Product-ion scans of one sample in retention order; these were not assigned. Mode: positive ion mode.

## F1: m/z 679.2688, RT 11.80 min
145.0180 6
214.8817 6
215.0188 5
326.9588 8
337.1073 20
337.1391 6
337.2329 8
338.1130 7
345.2256 6
361.9900 6
365.1067 22
365.1377 100
366.1380 19
367.1135 5
387.8088 5
425.9489 6
446.7669 5
452.3015 7
469.0616 5
489.3676 6
505.7356 6
526.8779 6
539.6603 5
587.9029 6
596.0361 5
597.9418 5
636.7226 6
659.6121 6

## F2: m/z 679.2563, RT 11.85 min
149.0623 15
296.1954 6
298.9546 6
337.1078 68
338.1115 8
365.0557 9
365.0952 13
365.1354 100
365.8743 6
366.1348 26
388.8417 7
415.8630 9
420.7791 6
459.7854 6
475.7464 6
497.0817 6
499.8979 14
515.5287 6
562.6106 6
563.9998 8
566.9045 6
567.7651 6
578.2820 8
580.5075 7
603.0754 6
607.4886 13
633.1378 9
646.1885 6

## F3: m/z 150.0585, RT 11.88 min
77.0401 6
81.0694 11
95.0484 16
105.0335 100
106.0414 19
116.9566 7
122.0174 12
126.9714 10
128.0149 8
132.0007 18

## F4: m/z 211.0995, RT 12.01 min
99.0450 4
105.0345 38
138.0945 6
149.0596 100
150.0621 4
197.9304 5

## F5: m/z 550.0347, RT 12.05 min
115.9584 14
133.9689 7
135.9662 8
150.9912 10
152.9780 7
163.0901 6
165.9418 7
257.1056 8
267.0551 6
284.0463 6
337.1058 100
338.1039 23
374.9596 6
375.8865 6
404.9958 6
461.1381 9
462.9822 9
465.0771 9
495.4335 10
508.7987 8
526.0088 11
526.9940 39
527.4750 13
527.9960 11
528.9924 10
529.8638 8
537.4984 13
538.4874 7

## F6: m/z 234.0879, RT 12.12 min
83.0470 14
95.0759 16
105.0379 15
106.0356 21
123.8963 15
136.9329 17
161.9132 17
162.9834 12
170.9166 12
184.9137 12
188.9233 31
190.9584 13
193.9408 17
200.1016 16
202.9337 19
204.9427 20
206.9362 19
207.1380 21
210.9399 17
211.9394 85
215.0219 12
222.0574 19
227.9637 14
234.0842 100

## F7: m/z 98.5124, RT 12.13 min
77.9989 36
80.9715 37
82.9816 34
87.0047 82
90.9475 63
96.0110 100

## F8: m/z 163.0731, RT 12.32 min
100.9927 7
105.0332 58
163.0746 100

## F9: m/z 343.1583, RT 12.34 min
105.0343 20
163.0754 100
164.0787 12
283.0241 6

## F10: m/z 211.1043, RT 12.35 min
105.0341 61
116.0512 4
126.0928 5
149.0602 100
150.0631 17
188.9232 10

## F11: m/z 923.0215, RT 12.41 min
175.9889 5
229.9221 8
245.9379 5
247.9330 18
250.9153 8
259.9335 3
299.9254 4
319.9324 10
320.9212 3
321.9301 15
339.9409 3
341.9357 5
433.9438 9
451.9591 4
453.9509 10
454.9317 7
543.9626 4
545.9589 10
563.9682 5
565.9635 23
566.9466 3
657.9756 5
675.9804 6
677.9768 38
678.9729 10
789.9908 61
790.9869 8
923.0145 100

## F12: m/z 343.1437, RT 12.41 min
105.0329 23
163.0761 100
163.1113 8
164.0787 13
165.0848 5

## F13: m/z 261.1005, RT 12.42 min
105.0316 100
105.0731 38
139.0694 24
186.9344 26
209.1547 26
226.9480 22
227.1980 49
232.9557 28
246.2238 32
249.8387 28
256.9488 55

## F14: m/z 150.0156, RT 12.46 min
77.0382 16
104.9986 7
105.0336 100
106.0383 11
121.0354 7
122.0221 7
131.9316 5
135.1061 7
140.0326 6
150.0162 34

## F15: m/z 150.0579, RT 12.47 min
77.0383 10
90.9067 6
105.0340 100
106.0369 21
108.9624 6
109.9530 6
122.0143 5
126.9898 5
131.9283 6
132.0019 10
142.8219 5
150.0615 69

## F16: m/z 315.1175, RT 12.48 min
105.0330 14
149.0595 100
150.0626 11

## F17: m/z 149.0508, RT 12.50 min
104.0923 8
105.0335 100
106.0350 5
117.0386 9
130.0092 6
130.0649 6
131.9662 5
132.0013 5

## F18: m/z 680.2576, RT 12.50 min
75.0621 5
77.0411 6
163.0782 4
337.1019 42
338.1159 8
339.1237 4
344.3909 6
365.1383 100
366.1427 12
391.0915 5
559.0319 5
565.9793 6
572.9937 4
589.8428 5
624.7493 5
646.3900 5
666.8875 4

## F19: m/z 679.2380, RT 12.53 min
225.1219 6
337.1082 68
338.1046 11
365.1379 100
366.1395 10
366.1656 6
451.0774 7
516.0576 4
517.6892 6
558.6464 5
622.2613 4
672.6777 5

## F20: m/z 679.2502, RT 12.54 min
163.0721 6
203.0006 7
205.9867 6
270.9324 4
337.1064 77
337.2657 4
337.3220 4
338.1001 8
365.0377 4
365.1360 100
366.1364 14
388.8395 5
425.8347 4
436.1738 6
495.1322 5
506.5969 4
507.8194 5
522.7200 6
528.5220 5
533.0014 6
572.1633 7
576.6852 5
581.3716 6
610.2911 5
614.4626 5
621.8459 5
639.7095 4
677.3126 4

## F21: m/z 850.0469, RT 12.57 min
163.0807 5
173.9936 5
243.9590 6
245.9363 13
247.0019 5
254.9710 7
339.9412 5
359.9438 4
360.9567 6
411.9410 5
451.9575 8
472.9466 4
561.8483 6
635.9858 6
670.2695 8
675.9864 7
687.7072 7
695.9890 5
722.7337 5
739.9578 4
741.0732 5
757.5332 5
807.5264 4
807.9974 100
809.0073 12
850.0435 29

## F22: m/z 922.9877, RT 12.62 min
175.9888 7
229.9230 12
245.9377 12
247.9334 36
250.9129 12
299.9253 6
319.9316 11
320.9210 6
321.9298 25
339.9411 6
341.9309 12
342.9177 9
431.9467 6
433.9455 10
451.9556 11
453.9498 16
543.9627 6
545.9554 13
563.9695 6
565.9657 32
566.9559 6
657.9782 9
675.9823 10
677.9745 67
678.9786 16
789.9905 100
790.9885 20
808.0149 6

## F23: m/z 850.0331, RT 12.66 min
129.0519 7
166.9530 6
228.9153 5
234.0835 5
276.9725 6
299.9334 10
339.9394 7
370.9842 6
377.2187 6
398.6514 7
432.9399 8
480.7496 6
482.7596 7
488.8880 8
567.9431 6
583.9679 9
591.9080 5
592.5552 6
596.9370 7
656.4604 8
659.0862 8
675.9783 22
752.5988 5
764.5550 7
807.9167 8
807.9958 100
808.9960 21
846.4250 8

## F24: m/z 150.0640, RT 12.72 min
93.0670 5
95.0481 5
105.0328 100
106.0340 4
108.0918 5
108.9890 5
122.0193 6
126.9694 6
150.0633 66

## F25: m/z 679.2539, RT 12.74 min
105.0326 4
149.0599 4
289.0361 5
337.1011 42
338.1092 23
365.1381 100
366.1349 23
647.0240 5
662.9694 4

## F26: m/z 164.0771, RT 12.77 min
84.9633 12
102.9701 17
105.0336 100
106.0376 26
131.9723 16
139.9766 17
140.0086 20
141.0010 16
143.8678 10
150.0342 12
150.9864 11
162.0084 13
164.0777 51

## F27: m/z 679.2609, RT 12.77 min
105.0333 5
196.9965 4
243.1038 9
337.0399 7
337.1038 65
339.0029 5
365.1352 100
366.1356 27
438.4528 6
474.0024 4
476.5403 6
479.0715 5
619.6231 4

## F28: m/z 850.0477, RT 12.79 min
175.9872 9
215.0175 7
234.0060 8
319.9315 10
337.1031 16
536.8723 9
563.8529 7
563.9662 10
583.5948 10
583.9647 8
587.9602 11
596.3058 8
646.9536 7
653.2844 7
655.9657 9
675.9798 17
677.7893 7
684.8740 7
691.5979 7
695.9833 11
708.9022 7
723.8043 9
787.9897 7
807.6877 10
807.8133 10
807.9999 100
809.0270 16
850.0540 34

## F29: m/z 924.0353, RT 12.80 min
677.9760 6
789.9887 10
922.0103 100

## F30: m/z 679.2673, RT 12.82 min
105.0287 5
155.0245 4
332.9429 4
337.1085 67
365.0683 5
365.1356 100
366.1381 12
388.8394 5
437.0123 6
554.8210 4
597.0284 4
600.7630 5
677.0004 4

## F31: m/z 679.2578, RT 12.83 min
261.1162 4
337.1042 79
338.1107 16
365.1339 100
366.1427 28
367.1595 6
478.9546 5
488.9147 5
540.5053 4
541.8982 5
584.8591 5
603.7221 5

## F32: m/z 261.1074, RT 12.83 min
116.0026 44
123.0798 44
127.1128 91
149.0603 58
154.9809 56
182.0918 53
188.9726 38
197.9941 100
220.9358 44
234.9545 49
238.9474 58

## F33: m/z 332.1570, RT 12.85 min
105.0326 12
149.0597 100
150.0620 12

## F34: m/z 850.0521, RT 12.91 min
135.0431 5
233.0776 6
236.9702 5
245.9369 5
246.9192 5
256.9652 6
366.9286 5
387.1041 5
417.9764 5
543.0674 5
543.9639 6
563.9664 6
576.8823 9
578.9072 5
585.9436 6
587.7811 6
632.7870 5
642.4159 5
649.9263 7
655.9904 5
675.9869 11
708.2083 6
741.4293 5
768.5788 5
807.9975 100
808.9572 5
809.0015 20
850.0417 25

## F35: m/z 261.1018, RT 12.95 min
123.0834 84
152.0721 51
160.9909 78
167.0031 68
188.9562 57
195.9261 49
201.0104 100
215.0256 57
236.8745 59
236.9191 81
239.9066 46

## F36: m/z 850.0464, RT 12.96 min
105.0325 10
149.0586 4
165.9461 5
187.0074 6
245.9381 6
247.9328 9
248.8448 7
255.1212 5
258.7831 4
319.9212 8
334.0893 4
337.0896 4
372.7834 5
390.9720 5
412.9352 4
461.9459 6
563.9379 4
589.3120 4
630.6818 4
646.4915 5
675.9715 5
698.1892 7
804.7405 4
807.8832 5
808.0001 100
809.0005 15
810.0026 12
850.0447 17

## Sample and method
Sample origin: Homo sapiens
Acquired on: maXis
Preparation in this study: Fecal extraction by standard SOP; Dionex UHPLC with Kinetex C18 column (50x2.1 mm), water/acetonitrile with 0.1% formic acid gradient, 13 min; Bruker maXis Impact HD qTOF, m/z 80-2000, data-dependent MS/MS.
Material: feces
Study: Danone fermentation study
Keywords: fecal, fermentation, fermented foods
